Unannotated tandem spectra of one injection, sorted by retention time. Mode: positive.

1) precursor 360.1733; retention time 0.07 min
163.0745 ... 1.00
105.0326 ... 0.53
164.0770 ... 0.31
343.1458 ... 0.07
165.0788 ... 0.07
353.1469 ... 0.06
123.0434 ... 0.05
301.1473 ... 0.05
162.8508 ... 0.04
299.9958 ... 0.04
185.8830 ... 0.04
261.1042 ... 0.04
292.0906 ... 0.04
296.9355 ... 0.04
314.2064 ... 0.04
340.2098 ... 0.04
344.1641 ... 0.03

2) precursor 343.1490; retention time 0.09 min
163.0748 ... 1.00
105.0322 ... 0.41
164.0787 ... 0.14
281.1716 ... 0.06
197.0116 ... 0.05
244.8960 ... 0.05
185.1165 ... 0.05
309.1972 ... 0.05
287.0157 ... 0.04
288.0642 ... 0.04
305.8745 ... 0.04

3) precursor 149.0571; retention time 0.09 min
149.0584 ... 1.00
105.0318 ... 0.27
131.0666 ... 0.10
106.0360 ... 0.09
111.9831 ... 0.08
107.0318 ... 0.08
132.0014 ... 0.06
116.9344 ... 0.05

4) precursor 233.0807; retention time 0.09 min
217.1079 ... 1.00
220.0658 ... 0.40
175.0223 ... 0.38
155.1058 ... 0.37
173.0787 ... 0.37
155.0038 ... 0.35
209.0586 ... 0.35
210.9544 ... 0.35
141.1593 ... 0.34
188.9803 ... 0.32
192.9999 ... 0.32
208.9293 ... 0.32
218.1153 ... 0.31
141.0885 ... 0.29
226.8476 ... 0.28
207.9660 ... 0.25
231.1366 ... 0.19

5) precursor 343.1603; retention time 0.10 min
163.0745 ... 1.00
105.0323 ... 0.28
164.0757 ... 0.14
106.0313 ... 0.07
248.0829 ... 0.03
341.0570 ... 0.03

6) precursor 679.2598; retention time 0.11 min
365.1353 ... 1.00
337.1015 ... 0.65
366.1375 ... 0.36
338.1074 ... 0.22
345.9799 ... 0.05
365.9332 ... 0.05
526.0128 ... 0.05
592.2365 ... 0.05
651.5517 ... 0.05
243.1072 ... 0.05
341.1598 ... 0.04
365.1995 ... 0.04
520.9182 ... 0.04
587.5815 ... 0.04
337.1725 ... 0.04
499.0276 ... 0.04
367.1394 ... 0.04

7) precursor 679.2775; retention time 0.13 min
365.1340 ... 1.00
337.1024 ... 0.44
338.1065 ... 0.17
366.1407 ... 0.12
367.1458 ... 0.12
243.0938 ... 0.08
261.1136 ... 0.06
377.9456 ... 0.06
209.0730 ... 0.05
601.7089 ... 0.05
256.9125 ... 0.04
544.9159 ... 0.04
569.1740 ... 0.04
597.0459 ... 0.04
181.0919 ... 0.04
334.1494 ... 0.04
339.1096 ... 0.04
528.1947 ... 0.04
571.0443 ... 0.04

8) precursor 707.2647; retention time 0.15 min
365.1354 ... 1.00
366.1429 ... 0.27
337.1071 ... 0.10
210.0229 ... 0.06
259.1098 ... 0.06
575.0519 ... 0.06
561.3514 ... 0.06
172.8331 ... 0.06
632.0457 ... 0.06
603.8890 ... 0.04

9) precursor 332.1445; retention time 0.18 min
149.0584 ... 1.00
105.0332 ... 0.22
150.0621 ... 0.14
315.1232 ... 0.08
106.0366 ... 0.05
275.1940 ... 0.04
196.9586 ... 0.04
253.1470 ... 0.04
316.1244 ... 0.04
302.9538 ... 0.03
274.9787 ... 0.03
129.9696 ... 0.03

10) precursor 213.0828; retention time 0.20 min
125.9861 ... 1.00
143.9961 ... 0.28
105.0337 ... 0.19
110.0727 ... 0.18
106.0387 ... 0.12
126.9883 ... 0.12
195.0827 ... 0.11
149.0605 ... 0.11
156.0762 ... 0.10
174.9942 ... 0.10
199.0457 ... 0.09
200.1468 ... 0.09
203.9477 ... 0.08
211.0876 ... 0.08
122.0699 ... 0.08
162.0056 ... 0.08
171.9921 ... 0.08
84.9560 ... 0.07
123.0383 ... 0.07
129.9793 ... 0.07
141.9684 ... 0.07
154.0351 ... 0.07

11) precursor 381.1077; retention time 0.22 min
381.1089 ... 1.00
203.0528 ... 0.11
218.0339 ... 0.07
110.0684 ... 0.06
277.0349 ... 0.06
337.0103 ... 0.06
299.0254 ... 0.06
335.0233 ... 0.06
251.0322 ... 0.05
379.1255 ... 0.05
256.0052 ... 0.05
206.0484 ... 0.05
330.1060 ... 0.04
336.0334 ... 0.04
183.0100 ... 0.04
261.0302 ... 0.04
310.9759 ... 0.04
349.0563 ... 0.04
146.9963 ... 0.04
232.0516 ... 0.04
342.0309 ... 0.04
336.9793 ... 0.04

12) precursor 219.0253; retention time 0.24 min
219.0251 ... 1.00
200.0391 ... 0.15
104.1067 ... 0.12
191.0406 ... 0.09
181.0117 ... 0.07
144.9808 ... 0.06
131.0098 ... 0.06
195.0520 ... 0.06
106.0517 ... 0.06
116.0161 ... 0.06
162.0170 ... 0.06
208.0136 ... 0.06
115.0886 ... 0.05
151.9939 ... 0.05
192.1199 ... 0.05
136.9280 ... 0.05
145.0513 ... 0.05
174.0138 ... 0.05
202.0182 ... 0.05
209.0431 ... 0.05
160.0089 ... 0.05
110.9734 ... 0.05

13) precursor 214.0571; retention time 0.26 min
214.0585 ... 1.00
110.0711 ... 0.15
152.0302 ... 0.13
183.0465 ... 0.09
122.0697 ... 0.09
156.0773 ... 0.08
176.0230 ... 0.06
184.0440 ... 0.06
206.7908 ... 0.06
185.0352 ... 0.06
153.0323 ... 0.06
178.0573 ... 0.06
111.0689 ... 0.05
195.0829 ... 0.05
156.0202 ... 0.05
158.0231 ... 0.05
143.0243 ... 0.05
171.0782 ... 0.05
140.9963 ... 0.05
177.0135 ... 0.05
207.1054 ... 0.05
97.0318 ... 0.04

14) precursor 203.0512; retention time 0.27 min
203.0514 ... 1.00
116.0688 ... 0.05
130.0504 ... 0.04
187.1097 ... 0.04
160.1394 ... 0.03
174.0187 ... 0.03
114.0924 ... 0.03
158.0105 ... 0.03
98.9841 ... 0.03
110.9711 ... 0.03
163.0026 ... 0.03
183.0500 ... 0.03
110.0661 ... 0.02
124.0191 ... 0.02
186.1428 ... 0.02
201.0849 ... 0.02
136.9998 ... 0.02
151.0294 ... 0.02
158.9792 ... 0.02
187.0703 ... 0.02

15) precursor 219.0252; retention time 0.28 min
219.0252 ... 1.00
217.1154 ... 0.13
114.0903 ... 0.11
130.0509 ... 0.10
177.0505 ... 0.07
200.0338 ... 0.07
175.0389 ... 0.07
185.0378 ... 0.07
191.0848 ... 0.07
95.9985 ... 0.06
100.9892 ... 0.06
207.0166 ... 0.06
102.0557 ... 0.06
147.0249 ... 0.06
162.0344 ... 0.06
173.1203 ... 0.06
90.0548 ... 0.05
110.9941 ... 0.05
118.0839 ... 0.05
157.0598 ... 0.05
174.1210 ... 0.05
139.0482 ... 0.05

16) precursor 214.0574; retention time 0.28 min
214.0574 ... 1.00
152.0298 ... 0.36
110.0722 ... 0.18
156.0743 ... 0.15
185.0296 ... 0.12
199.0340 ... 0.11
174.0711 ... 0.11
125.9840 ... 0.10
116.0707 ... 0.10
146.0333 ... 0.10
212.0972 ... 0.10
193.0521 ... 0.09
127.0258 ... 0.09
175.0167 ... 0.09
197.1284 ... 0.09
170.0628 ... 0.09
178.0614 ... 0.09
195.0877 ... 0.09
167.9976 ... 0.08
167.0866 ... 0.08
196.0414 ... 0.08
122.0718 ... 0.08

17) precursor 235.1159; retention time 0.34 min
235.1177 ... 1.00
106.0495 ... 0.45
110.0702 ... 0.16
217.1017 ... 0.11
130.0491 ... 0.10
132.1015 ... 0.07
107.0526 ... 0.06
233.0764 ... 0.06
233.1203 ... 0.05
233.1447 ... 0.05
207.1216 ... 0.05
216.1022 ... 0.05
156.0774 ... 0.04
111.0509 ... 0.04
218.1083 ... 0.04
166.0553 ... 0.03
218.0689 ... 0.03
201.0054 ... 0.03
107.1305 ... 0.03
202.0541 ... 0.03
148.0490 ... 0.03
189.0130 ... 0.03

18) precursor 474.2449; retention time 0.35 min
132.1009 ... 1.00
163.0737 ... 0.36
130.0492 ... 0.22
343.1521 ... 0.13
133.1056 ... 0.10
325.1046 ... 0.10
105.0334 ... 0.09
134.0415 ... 0.07
193.1075 ... 0.06
345.1044 ... 0.06
164.0747 ... 0.05
307.1100 ... 0.05
421.1796 ... 0.05
147.0467 ... 0.05
113.0742 ... 0.05
159.0746 ... 0.05
171.0471 ... 0.05
306.0796 ... 0.05
309.0118 ... 0.05
327.0927 ... 0.05
217.9972 ... 0.04
298.9769 ... 0.04

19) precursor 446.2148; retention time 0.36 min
132.1008 ... 1.00
149.0568 ... 0.34
163.0747 ... 0.23
106.0503 ... 0.18
203.0472 ... 0.16
133.1033 ... 0.12
130.0488 ... 0.11
165.0551 ... 0.10
277.0529 ... 0.10
176.0996 ... 0.10
276.0742 ... 0.08
378.7574 ... 0.08
120.0681 ... 0.08
136.0777 ... 0.08
159.1148 ... 0.08
134.0419 ... 0.07
252.0883 ... 0.07
291.1226 ... 0.07
312.9490 ... 0.07
319.0444 ... 0.07
274.0201 ... 0.07
295.1903 ... 0.07

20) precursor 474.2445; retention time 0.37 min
132.1011 ... 1.00
163.0740 ... 0.61
130.0481 ... 0.16
133.1017 ... 0.13
106.0370 ... 0.11
131.0506 ... 0.10
105.0338 ... 0.09
164.0765 ... 0.09
134.0422 ... 0.08
343.1523 ... 0.08
145.0496 ... 0.07
181.9624 ... 0.07
288.0473 ... 0.06
192.0564 ... 0.06
323.1424 ... 0.06
116.0707 ... 0.05
289.0401 ... 0.05
144.0391 ... 0.05
235.0838 ... 0.05
246.0391 ... 0.05
274.0912 ... 0.05
457.2679 ... 0.05

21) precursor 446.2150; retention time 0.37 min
132.1010 ... 1.00
149.0600 ... 0.17
130.0489 ... 0.11
150.0563 ... 0.08
176.1039 ... 0.07
203.9731 ... 0.06
317.0882 ... 0.06
140.0842 ... 0.06
318.0625 ... 0.06
95.0445 ... 0.05
157.9658 ... 0.05
203.1420 ... 0.05
321.0485 ... 0.05
334.0475 ... 0.05
145.0454 ... 0.05
282.1325 ... 0.05
197.0869 ... 0.05
263.1059 ... 0.05
298.0427 ... 0.05
334.9929 ... 0.05
443.2161 ... 0.05
106.0511 ... 0.05

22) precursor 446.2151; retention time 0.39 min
132.1004 ... 1.00
149.0600 ... 0.16
133.1026 ... 0.14
317.0882 ... 0.11
130.0987 ... 0.07
141.1191 ... 0.07
309.1006 ... 0.07
295.0435 ... 0.07
315.0227 ... 0.07
326.7800 ... 0.07
93.0452 ... 0.07
105.0305 ... 0.07
113.0680 ... 0.07
196.0862 ... 0.07
415.7259 ... 0.07
133.0153 ... 0.06
203.0580 ... 0.06
217.1996 ... 0.06
411.1538 ... 0.06
106.0488 ... 0.06
135.0430 ... 0.06
150.0607 ... 0.06

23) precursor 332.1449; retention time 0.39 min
149.0583 ... 1.00
105.0320 ... 0.18
150.0619 ... 0.15
132.1020 ... 0.12
203.0499 ... 0.08
316.1154 ... 0.07
130.0495 ... 0.07
315.1158 ... 0.07
148.9890 ... 0.05
200.1044 ... 0.04
201.0921 ... 0.04
285.2728 ... 0.04
109.0611 ... 0.04
120.0638 ... 0.04
121.1008 ... 0.04
106.0345 ... 0.04
118.0853 ... 0.04
267.2772 ... 0.04
317.2050 ... 0.04
151.0659 ... 0.04
182.0858 ... 0.04
202.1288 ... 0.04

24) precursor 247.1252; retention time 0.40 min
247.1266 ... 1.00
132.1008 ... 0.67
130.0484 ... 0.54
118.0847 ... 0.25
133.1064 ... 0.14
231.0974 ... 0.14
230.1023 ... 0.13
113.0346 ... 0.11
185.0813 ... 0.11
120.0616 ... 0.10
245.0809 ... 0.09
184.0956 ... 0.07
116.0148 ... 0.07
141.0530 ... 0.07
210.0198 ... 0.06
217.0941 ... 0.06
231.0531 ... 0.06
113.0184 ... 0.06
145.0813 ... 0.06
189.0486 ... 0.06
229.1263 ... 0.06
134.0422 ... 0.06

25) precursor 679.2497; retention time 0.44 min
365.1348 ... 1.00
337.1030 ... 0.35
366.1406 ... 0.27
367.1402 ... 0.12
338.1122 ... 0.11
149.0571 ... 0.06
105.0329 ... 0.06
168.0752 ... 0.06
261.0012 ... 0.06
676.9608 ... 0.06
445.0808 ... 0.05
333.1615 ... 0.05
383.0803 ... 0.05
156.9604 ... 0.05
217.0180 ... 0.05
296.9934 ... 0.05
388.8727 ... 0.05
676.3092 ... 0.05
189.0076 ... 0.05
238.9988 ... 0.05
248.9197 ... 0.05
326.0797 ... 0.05

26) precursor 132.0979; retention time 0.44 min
132.1009 ... 1.00
130.0501 ... 0.15
113.0579 ... 0.04
113.9694 ... 0.03
103.0585 ... 0.03
111.9662 ... 0.03
119.0378 ... 0.03
86.0959 ... 0.02
99.0496 ... 0.02

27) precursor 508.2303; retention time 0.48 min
166.0853 ... 1.00
120.0792 ... 0.72
105.0339 ... 0.15
167.0903 ... 0.15
337.1015 ... 0.14
160.8096 ... 0.12
261.1055 ... 0.12
149.0580 ... 0.12
163.0751 ... 0.10
267.1525 ... 0.10
262.1169 ... 0.10
187.0637 ... 0.09
343.1567 ... 0.09
328.0896 ... 0.09
121.0815 ... 0.08
285.0520 ... 0.08
334.0329 ... 0.08
265.1318 ... 0.08
344.1555 ... 0.08
218.9347 ... 0.07
453.1322 ... 0.07
165.0015 ... 0.07

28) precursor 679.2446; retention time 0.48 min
365.1355 ... 1.00
337.1038 ... 0.58
366.1367 ... 0.18
450.9610 ... 0.06
403.0669 ... 0.06
637.2138 ... 0.06
277.0927 ... 0.06
339.1064 ... 0.06
343.1714 ... 0.05
374.1248 ... 0.05
376.1118 ... 0.05
483.1233 ... 0.05
337.2053 ... 0.05
338.1060 ... 0.05
364.9753 ... 0.05
385.0812 ... 0.05
487.1081 ... 0.05
340.1088 ... 0.04
367.1400 ... 0.03

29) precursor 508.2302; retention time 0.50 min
166.0844 ... 1.00
120.0803 ... 0.83
163.0749 ... 0.31
103.0530 ... 0.14
261.1057 ... 0.14
267.0817 ... 0.13
167.0844 ... 0.12
506.1856 ... 0.11
119.8330 ... 0.10
330.1382 ... 0.10
338.0995 ... 0.10
121.0833 ... 0.09
107.0503 ... 0.08
165.0704 ... 0.08
185.0028 ... 0.08
373.1717 ... 0.08
375.0714 ... 0.08
414.1667 ... 0.08
500.8367 ... 0.08
149.0589 ... 0.08
337.0351 ... 0.08
248.1329 ... 0.08

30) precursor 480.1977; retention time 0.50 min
166.0864 ... 1.00
120.0793 ... 0.55
167.0887 ... 0.31
131.0438 ... 0.17
182.0804 ... 0.16
121.0838 ... 0.13
219.1318 ... 0.11
149.0594 ... 0.10
221.0903 ... 0.10
216.0730 ... 0.09
236.0999 ... 0.09
354.1521 ... 0.09
137.0722 ... 0.08
267.1589 ... 0.08
105.0357 ... 0.08
132.1019 ... 0.08
220.0304 ... 0.08
274.0036 ... 0.08
279.1881 ... 0.08
365.1382 ... 0.08
460.1505 ... 0.08
139.0508 ... 0.07

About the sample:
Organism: Homo sapiens
Acquired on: maXis
This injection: material: skin swab
Dataset: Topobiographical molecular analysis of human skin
